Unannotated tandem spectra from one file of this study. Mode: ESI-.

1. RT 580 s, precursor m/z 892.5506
Peak m/z	I(rel)
152.9953	41
283.2650	200
305.2489	1000
309.2811	359
331.2650	451
506.3269	49
794.5751	400

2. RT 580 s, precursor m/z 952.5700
Peak m/z	I(rel)
78.9586	142
96.9697	1000
164.9571	510
235.7910	80
304.9695	83
541.4233	79
589.4808	104

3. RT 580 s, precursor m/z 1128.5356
Peak m/z	I(rel)
78.9588	324
96.9696	522
106.9109	87
198.9185	474
216.9286	1000
320.8141	91
521.5848	95
855.6845	113

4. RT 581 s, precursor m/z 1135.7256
Peak m/z	I(rel)
152.9960	1000
253.2176	540
281.2483	185
389.2124	104
407.2205	132
589.4021	82
783.2294	97
1135.7415	121

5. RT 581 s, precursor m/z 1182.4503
Peak m/z	I(rel)
198.9179	306
216.9279	833
285.0795	145
305.2484	875
314.9052	192
451.1556	172
541.6229	170
679.1795	145
768.5509	243
888.5164	1000

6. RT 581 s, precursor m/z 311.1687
Peak m/z	I(rel)
91.3163	18
149.8603	6
183.0114	43
311.1691	1000

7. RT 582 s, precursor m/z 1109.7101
Peak m/z	I(rel)
78.9588	323
152.9959	1000
253.2171	425
281.2482	322
305.2490	101
381.2051	85
407.2192	124
435.2522	138
671.4691	110
1109.7081	428

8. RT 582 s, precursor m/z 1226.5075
Peak m/z	I(rel)
96.9696	333
198.9180	504
216.9286	1000
236.2180	54
305.2446	60
314.9066	66
318.8754	77
735.1118	64
883.9247	64
888.5143	55

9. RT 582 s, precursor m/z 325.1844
Peak m/z	I(rel)
86.0093	6
96.0662	6
104.9301	7
183.0119	26
210.8438	7
263.2107	6
325.1845	1000

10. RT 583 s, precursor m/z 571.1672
Peak m/z	I(rel)
473.1900	1000
474.1934	76

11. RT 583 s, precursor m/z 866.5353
Peak m/z	I(rel)
283.2644	354
305.2489	1000
480.3103	73
768.5577	228

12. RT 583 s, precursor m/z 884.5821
Peak m/z	I(rel)
78.9587	237
96.9696	1000
281.2484	83
307.2651	68

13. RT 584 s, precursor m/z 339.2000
Peak m/z	I(rel)
78.9502	22
95.0174	22
95.9572	22
113.8478	25
183.0129	22
270.8952	23
329.1451	24
339.2001	1000

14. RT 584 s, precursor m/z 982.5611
Peak m/z	I(rel)
78.9588	283
96.9696	1000
176.9359	157
194.9462	120

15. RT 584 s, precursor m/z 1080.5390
Peak m/z	I(rel)
78.9588	425
96.9696	1000
176.9361	191
194.9469	337
500.5580	55
653.4402	53
683.6555	60
750.0385	54
884.5778	75
1076.1953	59

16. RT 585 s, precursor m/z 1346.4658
Peak m/z	I(rel)
149.8145	169
170.0514	151
176.9377	172
180.8080	181
216.9281	309
300.8667	949
318.8770	1000
336.8877	885
572.5051	193
759.3771	178

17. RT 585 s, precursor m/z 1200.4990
Peak m/z	I(rel)
96.9695	373
198.9181	424
216.9282	1000
251.2717	103
261.7533	91
294.0534	103
314.9040	140
398.0275	99

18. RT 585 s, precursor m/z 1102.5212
Peak m/z	I(rel)
78.9588	711
87.0879	165
96.9696	1000
198.9180	841
216.9285	884
298.1213	186
517.1099	218
822.0477	232
943.8513	246

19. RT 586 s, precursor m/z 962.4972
Peak m/z	I(rel)
96.9696	278
148.0254	69
216.9283	79
255.7744	86
281.2484	1000
283.2646	403
300.8014	76
744.5592	519
786.6837	88
864.5212	309

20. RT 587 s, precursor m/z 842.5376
Peak m/z	I(rel)
78.9588	124
152.9960	248
281.2489	1000
283.2647	331
309.2796	108
337.3116	240
365.3438	104
473.3046	73
744.5569	249
755.5632	162

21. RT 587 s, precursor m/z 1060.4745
Peak m/z	I(rel)
78.9587	124
96.9694	297
198.9180	296
216.9293	525
281.2491	1000
283.2645	141
534.5071	117
744.5548	447
864.5120	514
880.2250	83

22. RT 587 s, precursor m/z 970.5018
Peak m/z	I(rel)
96.9697	626
198.9181	146
305.2487	838
333.2804	1000
423.6783	120
445.4171	119
581.0521	127
752.5598	773
816.6387	122
872.5192	414

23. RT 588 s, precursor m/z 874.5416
Peak m/z	I(rel)
96.9695	700
242.2906	551
309.6938	597
329.2507	1000
628.8364	580
757.5485	691

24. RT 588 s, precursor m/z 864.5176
Peak m/z	I(rel)
96.9699	109
140.0120	41
281.2488	1000
283.2637	395
744.5555	232

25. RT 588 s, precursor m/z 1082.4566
Peak m/z	I(rel)
78.9586	325
96.9697	305
198.9182	264
216.9285	255
281.2485	1000
283.2646	314
300.8636	142
318.8771	293
744.5574	438
966.4610	288

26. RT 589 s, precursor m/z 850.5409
Peak m/z	I(rel)
305.2491	392
333.2803	1000
334.2843	55
436.2836	97
752.5631	344

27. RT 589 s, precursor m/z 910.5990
Peak m/z	I(rel)
78.9587	280
96.9696	1000

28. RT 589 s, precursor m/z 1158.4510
Peak m/z	I(rel)
198.9170	365
216.9279	1000
281.2469	687
296.8925	123
314.9044	186
448.0568	114
516.8117	111
744.5580	540
864.5161	830
1104.5116	118

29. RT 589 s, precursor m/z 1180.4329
Peak m/z	I(rel)
158.9141	145
198.9177	287
216.9284	604
281.2485	1000
283.2640	183
300.8654	747
318.8769	293
336.8884	297
744.5568	628
966.4615	552

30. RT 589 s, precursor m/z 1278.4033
Peak m/z	I(rel)
216.9280	306
281.2489	952
283.2640	218
300.8676	614
318.8765	809
336.8879	1000
744.5562	712
867.8708	219
966.4658	377
984.4741	281

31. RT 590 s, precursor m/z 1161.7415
Peak m/z	I(rel)
133.0595	64
152.9959	1000
249.8442	69
253.2167	385
279.2328	164
281.2476	300
300.2282	73
358.9202	86
734.1515	83
1161.7314	302

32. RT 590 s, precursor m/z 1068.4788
Peak m/z	I(rel)
96.9699	214
198.9178	178
216.9283	684
305.2482	161
333.2814	1000
520.0993	129
529.0223	133
752.5634	219
872.5190	465
911.0412	131

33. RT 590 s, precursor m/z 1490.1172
Peak m/z	I(rel)
281.2488	1000
283.2645	342
744.5583	450

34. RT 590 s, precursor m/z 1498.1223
Peak m/z	I(rel)
123.8955	60
281.2483	905
283.2647	310
305.2501	119
333.2804	1000
430.7115	64
728.2322	77
744.5558	411
752.5574	429
1339.7559	80

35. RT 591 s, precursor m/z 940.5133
Peak m/z	I(rel)
78.9587	53
96.9696	257
139.8963	56
179.8105	64
281.2486	1000
283.2639	117
573.9916	61
612.3597	61
731.9890	61
744.5587	676

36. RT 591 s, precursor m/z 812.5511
Peak m/z	I(rel)
267.2322	80
281.2490	1000
283.2644	271
295.2642	79
714.5412	49
744.5563	144

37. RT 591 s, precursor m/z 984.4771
Peak m/z	I(rel)
91.0645	70
96.9695	124
281.2486	1000
283.2648	368
701.6176	89
744.5574	342
763.5977	87
840.7594	83
864.5115	92
937.2872	91

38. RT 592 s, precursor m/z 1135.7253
Peak m/z	I(rel)
78.9587	229
152.9959	1000
219.8352	53
253.2176	331
281.2492	334
407.2195	112
528.3658	53
536.0649	55
671.4671	59
1135.7319	386

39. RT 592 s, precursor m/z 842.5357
Peak m/z	I(rel)
140.0118	48
281.2488	1000
282.2521	648
283.2644	318
284.2676	188
745.5608	365

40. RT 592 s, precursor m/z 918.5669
Peak m/z	I(rel)
147.9990	52
269.7248	41
303.2336	1000
337.3103	443
362.9059	57
382.2618	48
518.2555	49
654.1957	53
820.5878	256

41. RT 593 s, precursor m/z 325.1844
Peak m/z	I(rel)
90.8611	5
183.0123	26
196.8426	5
295.9262	6
325.1846	1000

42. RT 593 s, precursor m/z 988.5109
Peak m/z	I(rel)
96.9697	238
198.9185	70
216.9283	71
281.2491	1000
309.2798	535
554.1923	58
770.5734	446
861.7861	67
890.5278	275
940.2053	58

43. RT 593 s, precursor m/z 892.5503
Peak m/z	I(rel)
78.9588	73
96.9696	290
303.2335	1000
311.2958	459
541.8300	59
547.9986	59
594.7485	68
595.9962	62
610.9888	63
794.5750	357

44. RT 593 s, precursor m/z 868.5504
Peak m/z	I(rel)
78.9589	63
152.9959	70
281.2488	1000
309.2803	472
337.3107	41
365.3424	103
506.3263	41
770.5731	308
781.5718	47

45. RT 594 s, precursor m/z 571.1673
Peak m/z	I(rel)
473.1895	1000
474.1917	66

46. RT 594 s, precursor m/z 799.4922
Peak m/z	I(rel)
78.9588	163
152.9957	600
281.2464	430
283.2632	1000
291.8115	158
309.2796	158
419.2584	233
437.2627	159
622.9996	139
701.5139	542

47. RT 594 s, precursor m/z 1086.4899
Peak m/z	I(rel)
78.9585	580
96.9695	1000
131.9848	103
198.9186	105
216.9283	395
281.2499	713
309.2815	165
383.3771	91
770.5718	352
890.5374	357

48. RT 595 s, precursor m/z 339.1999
Peak m/z	I(rel)
52.8706	16
60.4097	16
68.5944	16
78.9583	17
90.7522	17
96.2216	16
171.0230	18
171.5400	18
260.4332	18
339.1999	1000

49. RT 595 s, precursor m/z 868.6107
Peak m/z	I(rel)
78.9587	68
152.9961	108
281.2489	1000
307.2642	74
309.2804	538
337.3109	53
365.3436	140
506.3270	51
770.5739	291
781.5778	65

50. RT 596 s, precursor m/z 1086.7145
Peak m/z	I(rel)
78.9587	465
96.9696	1000
176.9354	43
198.9183	51
216.9283	133
281.2499	315
309.2811	52
770.5724	182
890.5361	203

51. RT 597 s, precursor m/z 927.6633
Peak m/z	I(rel)
78.9587	377
96.9695	1000
168.0430	84
254.0721	59
775.5272	56
815.6674	79
865.9387	60
922.5007	61

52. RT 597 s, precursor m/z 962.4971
Peak m/z	I(rel)
78.9587	120
96.9696	447
281.2482	1000
283.2633	229
319.3364	94
521.0080	104
744.5538	453
864.5228	131

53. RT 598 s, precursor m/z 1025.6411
Peak m/z	I(rel)
78.9588	466
96.9696	1000
104.9755	87
153.1563	98
227.9908	85
309.9457	88
540.8142	96
600.2915	112
712.0580	89
815.6736	132

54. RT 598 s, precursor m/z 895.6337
Peak m/z	I(rel)
78.9586	238
96.9698	1000
242.9441	132
281.2510	894
282.2522	457
335.2937	164
336.2998	162
555.4793	133
719.0200	136
797.5969	200

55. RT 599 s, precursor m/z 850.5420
Peak m/z	I(rel)
78.9588	146
168.0428	262
171.9311	153
305.2483	648
307.2630	139
333.2796	1000
389.3300	156
752.5680	250
779.5067	168

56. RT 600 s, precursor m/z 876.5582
Peak m/z	I(rel)
78.9588	390
168.0436	365
331.2644	1000
333.2793	523
423.0912	82
464.3129	85
585.0304	76
778.5796	403
816.6780	489

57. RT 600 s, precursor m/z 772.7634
Peak m/z	I(rel)
281.2494	159
282.2515	196
283.2629	533
284.2677	463
307.2646	805
308.2687	1000
309.2717	591
442.8046	301
460.8230	157
478.8267	210

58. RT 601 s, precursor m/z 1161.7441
Peak m/z	I(rel)
152.9957	1000
253.2172	236
279.2338	180
311.1053	124
492.7731	138
534.9918	155
925.7137	136
1161.7505	174

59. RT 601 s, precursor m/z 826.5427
Peak m/z	I(rel)
96.9697	49
281.2487	1000
439.9239	43
526.2391	42
728.5580	247

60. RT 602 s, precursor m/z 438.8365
Peak m/z	I(rel)
58.0139	114
74.9768	107
78.9588	218
96.9696	1000
262.0829	118
289.9582	113
294.3202	125
300.8685	123

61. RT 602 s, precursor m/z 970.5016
Peak m/z	I(rel)
78.9589	42
96.9696	175
198.9191	83
216.9291	91
305.2488	1000
464.3129	102
752.5621	460
872.5154	195

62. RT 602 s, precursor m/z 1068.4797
Peak m/z	I(rel)
78.9588	97
88.9758	45
96.9694	226
198.9179	290
216.9294	404
305.2497	1000
348.3678	51
464.3150	116
752.5602	553
872.5193	499

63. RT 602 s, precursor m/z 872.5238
Peak m/z	I(rel)
96.9697	71
281.2482	137
305.2490	1000
323.2946	47
464.3152	70
752.5624	145
796.3420	47

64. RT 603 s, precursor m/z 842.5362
Peak m/z	I(rel)
96.9693	109
152.9959	442
281.2491	1000
305.2482	449
337.3112	142
339.3263	390
475.3230	105
744.5586	169
755.5647	294
782.6089	133

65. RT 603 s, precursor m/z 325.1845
Peak m/z	I(rel)
183.0125	31
325.1845	1000

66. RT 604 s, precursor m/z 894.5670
Peak m/z	I(rel)
78.9587	139
96.9698	122
279.2334	132
281.2493	266
307.2642	1000
309.2800	467
335.2969	164
337.3110	153
365.3428	64
796.5894	476

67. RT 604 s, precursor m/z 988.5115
Peak m/z	I(rel)
96.9697	244
198.9190	85
222.8901	71
283.2646	401
307.2643	1000
328.9877	80
534.9104	96
770.5701	481
882.7643	81
890.5319	135

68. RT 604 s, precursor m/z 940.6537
Peak m/z	I(rel)
78.9587	363
96.9696	1000

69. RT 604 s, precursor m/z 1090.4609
Peak m/z	I(rel)
78.9589	122
96.9696	237
198.9178	212
216.9288	76
300.8665	268
305.2490	1000
318.8779	229
464.3149	78
752.5633	438
974.4677	117

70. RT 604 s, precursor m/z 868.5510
Peak m/z	I(rel)
78.9586	78
96.9697	167
140.0118	43
152.9959	63
279.2323	41
281.2481	60
283.2646	310
307.2646	1000
480.3092	41
770.5728	289

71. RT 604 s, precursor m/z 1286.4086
Peak m/z	I(rel)
96.9693	154
198.9176	166
216.9287	196
300.8654	532
305.2484	830
318.8787	691
336.8875	1000
752.5580	426
974.4786	301
992.4809	145

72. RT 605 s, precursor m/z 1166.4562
Peak m/z	I(rel)
96.9696	188
198.9184	178
216.9280	1000
218.9946	100
285.1557	85
305.2505	928
314.1233	93
314.9060	208
752.5640	189
872.5216	705

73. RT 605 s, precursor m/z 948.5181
Peak m/z	I(rel)
90.9343	54
96.9698	142
305.2496	1000
586.5630	65
752.5659	452

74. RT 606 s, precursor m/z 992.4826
Peak m/z	I(rel)
78.9585	101
96.9695	160
184.8516	63
198.9190	75
305.2489	1000
407.9035	79
540.9455	93
752.5600	269
760.2336	75
873.2400	84

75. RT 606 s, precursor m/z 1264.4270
Peak m/z	I(rel)
130.9775	175
216.9284	1000
305.2473	351
307.3332	170
314.9053	332
562.7298	201
752.5650	373
872.5209	941
1219.6976	238

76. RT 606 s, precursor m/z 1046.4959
Peak m/z	I(rel)
96.9694	265
176.9369	234
194.9465	755
305.2492	1000
569.0878	201
670.6964	255
752.5565	413
960.1526	224
991.8820	243

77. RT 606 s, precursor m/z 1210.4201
Peak m/z	I(rel)
86.8623	247
198.9173	271
228.9212	243
300.8670	433
305.2487	1000
477.9543	301
575.6638	276
752.5568	425

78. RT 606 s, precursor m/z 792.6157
Peak m/z	I(rel)
255.2336	1000
494.3586	68
732.5955	181

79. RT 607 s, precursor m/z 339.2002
Peak m/z	I(rel)
62.9219	23
80.9033	23
96.9689	24
104.0744	19
108.9431	21
120.1023	20
284.8924	23
295.2556	22
302.8705	28
339.2002	1000

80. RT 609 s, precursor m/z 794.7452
Peak m/z	I(rel)
96.9697	665
185.9141	546
206.2134	657
325.9052	578
464.7956	649
526.7476	887
544.7600	1000
598.7867	775
749.8777	689

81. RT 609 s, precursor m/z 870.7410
Peak m/z	I(rel)
78.9588	199
81.0197	101
96.9696	1000
102.9469	98
194.9457	105
350.9391	102
442.8098	179
460.8198	251
478.8259	101
576.8063	154

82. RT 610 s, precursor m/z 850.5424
Peak m/z	I(rel)
305.2488	1000
464.3128	130
752.5610	249

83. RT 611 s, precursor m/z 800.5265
Peak m/z	I(rel)
255.2330	1000
702.5479	228

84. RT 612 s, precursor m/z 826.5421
Peak m/z	I(rel)
255.2337	60
281.2490	1000
309.2446	46
309.2803	993
464.3144	43
728.5629	477

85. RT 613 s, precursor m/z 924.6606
Peak m/z	I(rel)
78.9588	332
96.9696	1000

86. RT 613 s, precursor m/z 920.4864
Peak m/z	I(rel)
78.9585	77
96.9696	352
216.9287	90
255.2333	1000
281.2488	113
305.2489	91
307.2659	86
539.9075	85
794.9788	78
822.5103	78

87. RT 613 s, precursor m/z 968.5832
Peak m/z	I(rel)
78.9586	191
96.9696	1000
176.9362	149
281.2475	125
469.7981	100
535.8371	94
561.6801	86
592.5352	84
706.8030	105
725.3632	90

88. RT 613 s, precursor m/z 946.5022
Peak m/z	I(rel)
75.9914	54
78.9588	119
96.9696	416
198.9170	101
216.9288	81
264.7808	61
281.2491	1000
309.2798	512
728.5640	386
848.5289	304

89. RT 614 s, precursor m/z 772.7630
Peak m/z	I(rel)
72.0760	160
222.1827	172
236.8595	157
424.7989	361
442.8060	1000
446.7193	201
460.8180	350
478.8316	244
553.2458	166
576.8051	188

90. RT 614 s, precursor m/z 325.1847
Peak m/z	I(rel)
74.9510	5
183.0122	26
325.1845	1000

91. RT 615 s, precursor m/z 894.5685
Peak m/z	I(rel)
96.9697	73
140.0116	45
283.2643	408
333.2805	1000
480.3097	44
796.5891	259

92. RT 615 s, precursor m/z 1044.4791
Peak m/z	I(rel)
78.9584	93
96.9694	356
198.9177	332
216.9285	509
281.2490	1000
414.2342	52
509.9703	62
728.5618	339
796.8608	63
848.5222	507

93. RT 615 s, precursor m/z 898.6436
Peak m/z	I(rel)
78.9588	316
96.9696	1000

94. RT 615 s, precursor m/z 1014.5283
Peak m/z	I(rel)
78.9587	95
96.9696	263
183.0571	68
198.9193	96
283.2649	288
333.2800	1000
574.6962	70
614.7339	67
796.5923	428
916.5521	228

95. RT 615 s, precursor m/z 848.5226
Peak m/z	I(rel)
96.9697	116
281.2486	1000
446.3048	51
456.8456	115
464.3148	50
728.5623	188

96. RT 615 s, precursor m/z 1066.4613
Peak m/z	I(rel)
78.9587	312
96.9697	465
194.9480	104
198.9174	107
281.2491	1000
300.8652	323
318.8764	282
728.5594	593
848.5146	151
950.4714	348

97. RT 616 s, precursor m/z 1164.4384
Peak m/z	I(rel)
96.9696	99
152.9960	1000
253.2180	317
281.2485	458
300.8665	105
318.8768	111
435.2539	180
671.4685	119
728.5598	102
950.4729	111

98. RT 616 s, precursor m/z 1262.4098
Peak m/z	I(rel)
198.9179	174
216.9288	184
281.2479	418
300.8649	432
318.8766	627
336.8864	1000
728.5627	569
848.5316	301
950.4692	184
968.4876	207

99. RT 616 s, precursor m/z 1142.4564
Peak m/z	I(rel)
89.0431	81
96.9697	315
198.9176	395
216.9280	1000
276.0016	86
281.2484	358
314.9046	171
728.5605	312
848.5178	604
960.4542	101

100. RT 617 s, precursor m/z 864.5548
Peak m/z	I(rel)
151.8572	80
283.2639	116
319.2642	1000
333.2796	532
464.3100	98
541.1731	94
583.0477	88
642.5348	89
766.5787	323

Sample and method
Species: Homo sapiens
Mass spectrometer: Thermo Q Exactive Orbitrap
Preparation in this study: Single-phase butanol-methanol (1:1) extraction from cell plates with Splash Lipidomix internal standard; CSH C18 reversed-phase UPLC, Q Exactive Orbitrap, positive and negative ESI.
Method: negative polarity, reversed-phase C18
Extract: butanol-methanol (1:1)
Strain: LNCaP AI
Material: LNCaP AI cells
This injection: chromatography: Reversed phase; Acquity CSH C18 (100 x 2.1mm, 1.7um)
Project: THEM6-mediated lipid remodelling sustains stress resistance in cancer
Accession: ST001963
